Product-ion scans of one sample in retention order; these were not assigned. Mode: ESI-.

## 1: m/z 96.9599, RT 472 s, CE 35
96.9598;100
79.9571;43
78.9587;36

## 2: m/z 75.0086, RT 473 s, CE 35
75.0084;100
69.6740;10

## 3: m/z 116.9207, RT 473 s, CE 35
99.9255;100
73.0292;6

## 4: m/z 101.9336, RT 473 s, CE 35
84.9672;100
63.6293;98
67.6777;95
75.9103;90
99.7023;90
56.7913;82
67.2856;82

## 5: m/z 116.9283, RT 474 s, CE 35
99.9255;100
116.9282;81
73.0292;5

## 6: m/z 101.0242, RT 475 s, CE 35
83.9306;100
101.0236;54
57.0343;54

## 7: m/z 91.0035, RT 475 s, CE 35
76.8476;100
55.2639;96
60.5149;92
63.9652;77

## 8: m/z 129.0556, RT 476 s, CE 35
98.9389;100
97.9311;12
129.0552;10
61.9881;9
85.0292;6
81.9362;6
120.0923;5

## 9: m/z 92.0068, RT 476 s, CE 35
70.7855;100
64.6502;99
56.8251;84
56.7913;79
61.1955;78
72.1594;78
76.0574;77
77.4786;75

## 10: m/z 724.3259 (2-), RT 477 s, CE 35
173.5395;100
115.0511;53
617.1902;29
1303.1985;28
96.0088;27
164.0716;25
113.3025;23
92.1035;22
73.0405;22
56.8011;22
421.9745;22
141.4265;21
530.2288;21
1344.9297;21
422.6155;21
710.1888;20
469.2119;20
336.3992;20

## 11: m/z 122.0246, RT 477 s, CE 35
122.0245;100
94.0295;100
92.0265;56
61.9881;35
53.0596;27

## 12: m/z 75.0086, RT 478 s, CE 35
75.0084;100
61.0486;12
57.1765;12
60.8592;11
51.7877;10
56.3195;9

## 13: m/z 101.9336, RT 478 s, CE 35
99.9253;100
92.9122;70
96.3045;66
73.8653;64
68.8618;64
95.6956;63
54.2919;63
84.3413;62
72.3959;60

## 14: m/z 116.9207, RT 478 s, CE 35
99.9255;100
73.0292;6

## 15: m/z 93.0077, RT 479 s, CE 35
77.0337;100
68.1397;91
50.3210;86
51.2703;84

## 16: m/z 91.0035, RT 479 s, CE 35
56.2121;100
64.1816;99
60.0497;97
75.5984;97
63.3615;90
60.9810;90
52.0901;88
62.4853;86

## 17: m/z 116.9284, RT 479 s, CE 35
99.9255;100
116.9282;84
73.0292;6

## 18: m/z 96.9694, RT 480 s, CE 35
79.9571;100
78.9587;78

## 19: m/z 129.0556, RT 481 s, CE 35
98.9388;100
97.9311;11
129.0555;7
61.9882;7
85.0289;6
99.9474;5
111.0378;5

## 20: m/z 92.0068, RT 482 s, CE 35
64.6613;100
52.8031;97
89.2435;96

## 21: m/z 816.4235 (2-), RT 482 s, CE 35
128.0349;100
256.1301;46
145.0980;28
212.1400;19
127.0508;14
173.5380;10
129.0384;6
167.0458;6
184.1088;6
124.0400;5
184.0728;5
113.0718;4
257.1341;4

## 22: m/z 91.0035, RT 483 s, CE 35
53.9266;100
65.6192;99
71.5251;97
66.9522;94
66.9872;89

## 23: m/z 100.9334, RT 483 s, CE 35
100.9334;100
83.9306;60
98.0640;22

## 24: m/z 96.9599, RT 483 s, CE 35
96.9598;100
79.9570;46
78.9587;46
50.1492;3
71.6493;2

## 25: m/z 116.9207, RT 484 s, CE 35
99.9255;100
73.0292;7

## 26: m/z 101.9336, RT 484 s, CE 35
99.2055;100
66.7227;98
54.5818;95
52.3516;94
55.4134;90

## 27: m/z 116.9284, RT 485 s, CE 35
99.9255;100
116.9282;83
73.0293;5

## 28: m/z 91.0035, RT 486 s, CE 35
50.4437;100
83.0480;97
58.7076;97
63.1189;90

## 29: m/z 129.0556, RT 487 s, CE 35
98.9389;100
97.9311;8
129.0556;7
85.0293;5
61.9880;5

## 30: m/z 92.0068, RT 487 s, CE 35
81.8856;100
70.6147;91
72.2461;90
75.9847;87
86.0398;86
54.8833;83
74.3140;77

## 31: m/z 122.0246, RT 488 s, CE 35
94.0296;100
122.0246;87
66.0349;58
92.0265;51
68.8969;35
113.9490;31
81.0365;31

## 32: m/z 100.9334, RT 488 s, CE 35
100.9331;100
83.9306;25
89.1079;17

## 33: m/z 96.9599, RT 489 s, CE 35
96.9598;100
79.9571;44
78.9587;37

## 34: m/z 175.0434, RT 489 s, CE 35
146.9608;100
118.9660;99
73.0114;56
90.9711;16
132.9817;4

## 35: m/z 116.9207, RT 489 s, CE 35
99.9255;100
73.0292;6

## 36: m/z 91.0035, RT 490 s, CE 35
79.2038;100
54.2815;77
67.2942;76
73.6864;74
71.0486;72
66.8646;71

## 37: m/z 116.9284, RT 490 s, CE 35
99.9255;100
116.9282;83
73.0292;6

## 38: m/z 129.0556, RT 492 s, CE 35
98.9388;100
97.9312;10
129.0555;8
85.0292;7
84.9849;6
81.9363;5
87.8665;5
109.8899;4
60.9369;4
61.9881;4
81.9046;4
67.9673;4

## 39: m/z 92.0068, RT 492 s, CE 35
86.6334;100
73.0800;88
77.8660;82

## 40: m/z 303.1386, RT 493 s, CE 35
130.0871;100
145.9306;41
303.1380;34
101.9408;29
252.1031;22
228.1660;22
101.9797;20
279.0348;20
77.8880;19
60.9105;18

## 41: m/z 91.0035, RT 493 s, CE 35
70.1099;100
73.1440;98
82.8952;95
85.1854;90
64.7077;87
59.5442;85
63.1353;84
85.2586;78

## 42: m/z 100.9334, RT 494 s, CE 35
100.9333;100
83.9306;28
93.0337;20
75.0383;20

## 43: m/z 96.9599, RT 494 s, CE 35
96.9597;100
79.9570;45
78.9587;42
64.0413;2
56.9634;2

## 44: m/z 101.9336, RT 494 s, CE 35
72.7091;100
62.7235;100
61.5877;98
80.7810;97
53.9617;94
99.9252;94

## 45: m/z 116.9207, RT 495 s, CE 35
99.9255;100
73.0292;6

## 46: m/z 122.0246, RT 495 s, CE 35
94.0296;100
122.0245;87
92.0265;43

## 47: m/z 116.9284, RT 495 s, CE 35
99.9255;100
116.9282;83
73.0292;6

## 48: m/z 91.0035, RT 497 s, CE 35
84.2863;100
57.9120;94

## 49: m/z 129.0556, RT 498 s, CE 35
98.9388;100
85.0291;10
129.0551;7
97.9313;6
95.0773;4
99.0581;4
66.0906;4

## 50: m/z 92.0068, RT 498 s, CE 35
85.8079;100
70.2079;87
78.7907;86
62.4718;84
58.1160;84
52.5295;78
51.7755;76

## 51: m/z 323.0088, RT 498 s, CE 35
174.9922;100
146.9609;88
146.9973;40
118.9660;24
160.9765;5
144.9815;4

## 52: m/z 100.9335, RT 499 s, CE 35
100.9333;100
83.9306;65

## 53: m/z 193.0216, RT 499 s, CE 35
121.0292;100
121.0656;44
147.0085;12
119.0499;10
149.0605;9
75.0237;8
107.0499;5

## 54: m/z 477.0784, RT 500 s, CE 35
193.0503;100
261.0379;24
409.0904;19
121.0291;13
121.0655;12
261.0740;8
149.0603;6
102.9333;5
187.0010;4

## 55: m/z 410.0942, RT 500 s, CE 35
193.0503;100
194.0537;72
121.0292;33
121.0656;18
187.0010;13
122.0326;13
149.0605;10
261.0746;8
122.0690;7
262.0774;7
188.0041;6
147.0085;6
229.9122;5
142.0170;5
151.0225;5
357.1436;5
220.8151;5
404.2487;4

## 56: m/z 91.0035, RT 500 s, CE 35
87.3056;100
62.1360;91
88.5625;90
56.7982;85

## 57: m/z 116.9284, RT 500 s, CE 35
99.9255;100
116.9282;81
73.0292;5

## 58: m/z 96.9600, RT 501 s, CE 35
96.9598;100
78.9587;52
79.9570;47
50.0286;2
74.0420;2

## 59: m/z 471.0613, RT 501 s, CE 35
175.0285;100
146.9972;95
323.0442;17
118.9659;10
147.0340;5
138.1790;5
334.1606;4
161.0127;4
342.9912;4

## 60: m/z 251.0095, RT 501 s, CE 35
193.0504;100
102.9930;68
74.9617;52
79.9571;42
121.0293;39
80.9649;27
96.9005;26
196.8007;24
61.8937;22
88.9804;22
70.0070;20

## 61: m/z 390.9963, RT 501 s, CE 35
174.9921;100
146.9608;73
174.9561;21
146.9973;18
323.0091;11
118.9660;9
160.9764;4

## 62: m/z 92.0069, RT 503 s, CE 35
52.5428;100
60.8501;95
83.7265;82

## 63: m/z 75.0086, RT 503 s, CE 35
75.0085;100
59.2611;12
69.9825;11
63.0978;11
63.5438;11
61.1972;11
61.9610;11
73.5046;10
69.9086;10
72.2876;10
67.3022;10

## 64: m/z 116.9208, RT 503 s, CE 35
99.9255;100
73.0292;6

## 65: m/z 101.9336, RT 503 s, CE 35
51.1593;100
93.5255;91
95.6225;89
63.7371;87
93.2403;86

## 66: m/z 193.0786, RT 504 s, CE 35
121.0292;100
121.0655;43
147.0084;12
102.9333;10
119.0499;8
149.0604;8
75.0237;8
107.0499;5

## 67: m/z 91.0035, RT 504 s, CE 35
86.3712;100
64.0591;96
55.7089;94
58.7233;89
51.9146;87
70.5916;85
68.7150;80
75.7179;78
80.7772;78
72.1170;72

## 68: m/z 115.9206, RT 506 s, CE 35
99.9255;100
115.9204;82
97.9312;8

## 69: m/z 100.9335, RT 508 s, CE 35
100.9333;100
83.9306;45
100.9301;19
63.0944;13
61.0591;12

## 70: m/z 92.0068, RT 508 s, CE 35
58.7527;100

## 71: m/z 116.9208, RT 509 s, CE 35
99.9255;100
73.0292;5

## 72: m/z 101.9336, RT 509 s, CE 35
61.6932;100
90.6346;97
61.8656;93
85.5679;93

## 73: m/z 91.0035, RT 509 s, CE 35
73.9233;100
61.3113;95
89.4044;92
68.1738;90
74.5000;90
74.1608;84

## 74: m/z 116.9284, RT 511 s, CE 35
99.9255;100
116.9282;81
73.0292;5

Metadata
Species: Homo sapiens
MS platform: Thermo Fusion Tribrid Orbitrap
Study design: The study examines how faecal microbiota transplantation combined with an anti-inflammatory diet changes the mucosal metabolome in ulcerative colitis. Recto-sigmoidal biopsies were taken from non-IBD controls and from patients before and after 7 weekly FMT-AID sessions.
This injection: treatment: before FMT-AID; material: colon biopsy; clinical group: ulcerative colitis; factor: Pre-FMT; sample source: Biopsy
Project: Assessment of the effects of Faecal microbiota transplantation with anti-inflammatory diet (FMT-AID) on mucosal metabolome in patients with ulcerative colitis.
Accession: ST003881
